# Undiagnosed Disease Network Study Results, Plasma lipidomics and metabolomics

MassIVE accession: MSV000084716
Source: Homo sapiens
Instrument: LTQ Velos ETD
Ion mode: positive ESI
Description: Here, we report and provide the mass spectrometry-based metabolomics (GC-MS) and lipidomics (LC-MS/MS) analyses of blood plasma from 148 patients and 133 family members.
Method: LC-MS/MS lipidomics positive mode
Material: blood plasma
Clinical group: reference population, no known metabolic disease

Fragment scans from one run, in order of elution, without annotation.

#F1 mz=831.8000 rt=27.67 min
<peaks>
523.602  12
524.565  35
525.549  34
549.546  2
570.676  24
571.664  85
572.612  100
575.585  3
813.953  3
814.915  12
</peaks>

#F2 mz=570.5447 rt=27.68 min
<peaks>
135.103  8
149.167  6
207.220  5
225.199  47
254.304  22
272.324  100
299.270  21
328.348  21
496.545  12
</peaks>

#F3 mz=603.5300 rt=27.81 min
<peaks>
149.183  12
247.293  22
263.291  29
264.280  20
265.328  100
266.314  23
319.332  49
320.326  44
321.316  29
339.349  34
340.332  15
528.552  28
529.557  21
546.574  31
</peaks>

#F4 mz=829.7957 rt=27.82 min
<peaks>
523.559  42
570.034  10
570.654  100
812.889  7
</peaks>

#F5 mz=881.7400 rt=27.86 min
<peaks>
576.658  5
578.661  6
597.624  36
598.663  73
599.641  38
600.626  70
601.674  7
602.649  8
623.659  41
624.647  100
625.684  7
626.659  5
</peaks>

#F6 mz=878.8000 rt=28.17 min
<peaks>
95.085  6
109.101  4
121.101  3
135.117  3
239.237  3
247.242  3
265.252  10
266.256  9
577.518  27
578.521  95
579.525  100
603.534  13
604.537  48
605.541  59
</peaks>

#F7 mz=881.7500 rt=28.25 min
<peaks>
577.616  9
578.666  3
579.657  7
580.651  9
581.649  7
597.626  3
599.621  100
600.616  4
603.641  6
605.694  3
606.673  6
607.695  4
625.630  70
626.560  3
</peaks>

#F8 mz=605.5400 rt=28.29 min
<peaks>
319.360  39
320.392  44
339.414  77
340.400  87
341.398  48
342.409  20
530.620  100
531.635  29
548.636  30
</peaks>

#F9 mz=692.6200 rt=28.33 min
<peaks>
309.310  8
369.338  64
371.364  68
381.233  6
462.196  6
477.216  7
533.172  7
604.453  8
632.462  7
633.531  7
634.414  14
674.674  77
675.689  62
692.610  100
</peaks>

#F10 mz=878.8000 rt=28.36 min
<peaks>
575.599  6
576.571  20
577.603  50
578.595  94
579.569  100
580.580  22
581.586  23
603.622  16
604.605  61
605.581  74
606.561  3
607.594  2
860.781  2
861.826  31
</peaks>

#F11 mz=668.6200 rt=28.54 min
<peaks>
283.258  14
311.349  22
369.452  35
370.415  100
371.401  56
609.953  2
650.714  14
651.702  12
</peaks>

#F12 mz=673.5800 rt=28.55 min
<peaks>
303.308  100
304.244  69
305.204  5
370.377  2
</peaks>

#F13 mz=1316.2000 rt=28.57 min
<peaks>
611.354  40
641.980  37
654.287  32
721.557  36
947.791  25
987.100  82
991.104  39
1185.457  55
1258.130  47
1262.168  24
1267.995  28
1279.805  24
1298.046  94
1299.111  100
</peaks>

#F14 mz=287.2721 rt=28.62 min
<peaks>
109.094  18
121.105  25
135.094  61
147.120  25
149.118  20
161.121  58
175.163  100
177.146  25
189.131  52
191.182  42
203.187  66
205.199  32
217.184  46
231.170  66
</peaks>

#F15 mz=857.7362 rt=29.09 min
<peaks>
151.075  11
165.091  100
175.075  29
177.091  13
179.106  42
189.091  7
191.106  6
205.122  7
441.372  50
443.387  13
551.503  6
579.532  9
591.439  9
601.515  8
</peaks>

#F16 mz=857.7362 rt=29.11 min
<peaks>
401.233  7
415.318  4
417.361  3
441.353  100
443.383  22
573.529  10
577.434  6
579.600  5
591.451  66
593.561  14
601.560  19
699.676  17
797.556  5
839.774  9
</peaks>

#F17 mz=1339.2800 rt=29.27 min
<peaks>
681.670  100
797.670  41
822.491  35
1087.807  56
1123.356  51
1165.545  59
1218.215  35
1279.076  68
1281.029  42
1302.030  56
1304.054  36
1316.540  40
1320.682  82
1321.922  73
</peaks>

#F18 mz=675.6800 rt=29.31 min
<peaks>
305.282  54
306.246  72
307.264  24
370.416  3
371.313  2
657.587  2
675.678  100
</peaks>

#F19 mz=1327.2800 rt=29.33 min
<peaks>
283.119  38
666.276  33
676.609  100
802.699  29
875.800  41
944.055  40
980.923  36
1001.298  56
1065.119  61
1082.063  31
1176.474  49
1223.615  39
1267.828  74
1309.326  47
</peaks>

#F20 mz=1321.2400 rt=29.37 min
<peaks>
556.843  27
695.592  35
797.534  22
1065.194  21
1129.078  54
1154.949  20
1217.452  19
1251.697  26
1255.496  28
1268.955  21
1270.022  24
1285.283  34
1286.270  19
1303.270  100
</peaks>

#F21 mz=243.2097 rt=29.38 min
<peaks>
81.092  10
95.048  18
107.104  15
121.158  26
133.085  29
135.055  65
147.119  90
149.123  29
159.127  13
161.179  100
173.108  25
187.150  62
201.138  35
215.167  27
</peaks>

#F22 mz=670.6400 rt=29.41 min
<peaks>
283.332  38
303.279  93
312.345  18
370.369  50
371.331  25
523.517  16
583.446  16
610.423  22
611.554  22
612.819  37
634.551  19
635.466  22
652.619  100
653.518  57
</peaks>

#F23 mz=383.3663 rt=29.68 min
<peaks>
135.146  58
147.132  44
149.150  40
161.159  67
175.174  44
189.203  56
203.221  64
243.229  100
247.262  62
257.256  74
273.230  50
287.281  37
299.286  40
301.302  60
</peaks>

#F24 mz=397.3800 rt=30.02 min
<peaks>
135.118  17
147.142  15
149.131  15
161.156  23
189.176  21
203.198  20
215.180  15
243.268  35
257.278  30
261.283  19
287.285  16
315.340  17
379.297  16
397.375  100
</peaks>

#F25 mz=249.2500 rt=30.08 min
<peaks>
118.144  27
132.096  100
189.115  2
203.256  2
231.162  11
</peaks>

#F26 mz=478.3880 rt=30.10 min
<peaks>
391.365  7
393.188  7
394.108  6
417.301  6
418.292  17
419.206  16
420.258  10
421.313  13
436.892  7
443.321  7
460.380  43
461.292  55
469.835  6
478.383  100
</peaks>

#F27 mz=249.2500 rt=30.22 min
<peaks>
118.126  29
132.113  100
189.153  2
231.144  11
</peaks>

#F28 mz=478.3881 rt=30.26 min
<peaks>
337.280  14
363.263  12
391.295  13
393.184  14
418.313  32
419.219  40
420.176  24
421.187  38
433.361  15
442.866  19
443.502  28
459.409  24
460.385  82
461.289  100
</peaks>

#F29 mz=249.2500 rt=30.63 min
<peaks>
118.122  30
132.151  100
189.225  2
206.938  2
231.146  11
</peaks>

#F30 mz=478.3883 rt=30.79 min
<peaks>
347.123  6
391.370  7
393.022  5
415.165  6
418.265  12
419.168  21
420.193  10
421.250  14
435.190  7
442.397  9
443.231  12
460.390  32
461.319  48
478.382  100
</peaks>

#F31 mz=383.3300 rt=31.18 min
<peaks>
123.108  10
137.022  8
157.081  10
251.233  7
253.131  17
295.179  20
301.285  9
309.175  11
323.169  38
325.242  19
327.118  39
337.245  8
365.313  100
366.348  8
</peaks>

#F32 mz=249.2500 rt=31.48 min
<peaks>
118.151  27
132.165  100
189.145  2
207.133  3
221.233  2
231.140  11
</peaks>

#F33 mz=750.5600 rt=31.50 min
<peaks>
562.382  15
620.412  16
626.761  22
662.831  17
665.253  42
689.768  31
690.634  76
691.699  16
692.519  40
706.938  23
715.706  15
732.113  48
732.816  100
733.669  44
</peaks>

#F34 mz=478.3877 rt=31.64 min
<peaks>
391.247  20
393.249  20
417.425  18
418.261  36
419.263  55
420.182  34
421.160  33
433.352  16
434.345  14
442.287  14
443.296  35
459.502  19
460.433  100
461.307  96
</peaks>

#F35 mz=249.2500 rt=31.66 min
<peaks>
118.097  29
132.127  100
189.146  2
231.151  12
</peaks>

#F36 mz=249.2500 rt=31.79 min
<peaks>
118.113  29
132.096  100
231.203  10
</peaks>

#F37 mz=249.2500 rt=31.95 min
<peaks>
118.156  27
132.163  100
189.167  3
231.195  12
</peaks>

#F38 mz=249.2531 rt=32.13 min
<peaks>
118.125  31
132.124  100
189.131  3
203.183  2
231.172  11
</peaks>

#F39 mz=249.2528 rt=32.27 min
<peaks>
118.088  28
132.121  100
189.035  2
203.145  2
231.218  10
</peaks>

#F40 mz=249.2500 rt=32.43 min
<peaks>
118.142  25
132.114  100
203.116  2
231.179  12
</peaks>

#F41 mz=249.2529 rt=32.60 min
<peaks>
118.123  29
132.115  100
189.131  2
231.124  11
</peaks>

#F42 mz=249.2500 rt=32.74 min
<peaks>
118.130  27
132.178  100
203.230  3
207.208  2
231.202  11
</peaks>

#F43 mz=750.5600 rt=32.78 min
<peaks>
620.416  6
663.551  5
665.151  12
676.457  4
688.925  4
689.964  10
690.626  12
692.489  10
714.068  5
715.533  4
731.714  7
732.654  21
733.467  11
750.569  100
</peaks>

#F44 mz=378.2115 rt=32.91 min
<peaks>
97.064  60
99.044  100
113.059  56
195.970  43
238.112  49
249.035  41
252.211  41
260.954  41
317.145  52
318.209  45
360.187  52
360.248  69
360.280  79
361.911  39
</peaks>

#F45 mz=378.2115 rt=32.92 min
<peaks>
97.092  10
99.131  17
115.066  16
141.086  10
248.190  16
290.290  13
318.179  49
319.318  25
334.395  17
336.198  11
342.324  19
343.238  19
360.296  100
361.231  60
</peaks>

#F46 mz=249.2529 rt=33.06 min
<peaks>
118.108  29
132.141  100
189.067  2
191.152  2
203.170  2
231.128  10
</peaks>

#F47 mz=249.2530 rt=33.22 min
<peaks>
118.125  31
132.131  100
189.122  2
231.134  10
</peaks>

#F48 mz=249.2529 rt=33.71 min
<peaks>
118.158  30
132.102  100
189.154  2
203.132  2
207.165  3
231.125  10
</peaks>

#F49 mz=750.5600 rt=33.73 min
<peaks>
620.437  28
662.312  15
665.095  31
676.562  17
689.753  24
690.562  41
692.408  16
704.606  15
706.402  14
714.503  21
715.448  17
731.928  53
732.757  100
733.537  45
</peaks>

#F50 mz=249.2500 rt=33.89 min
<peaks>
118.134  25
132.109  100
189.193  3
231.127  11
</peaks>

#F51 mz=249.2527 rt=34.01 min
<peaks>
118.146  30
132.118  100
189.186  3
207.076  2
231.179  11
</peaks>
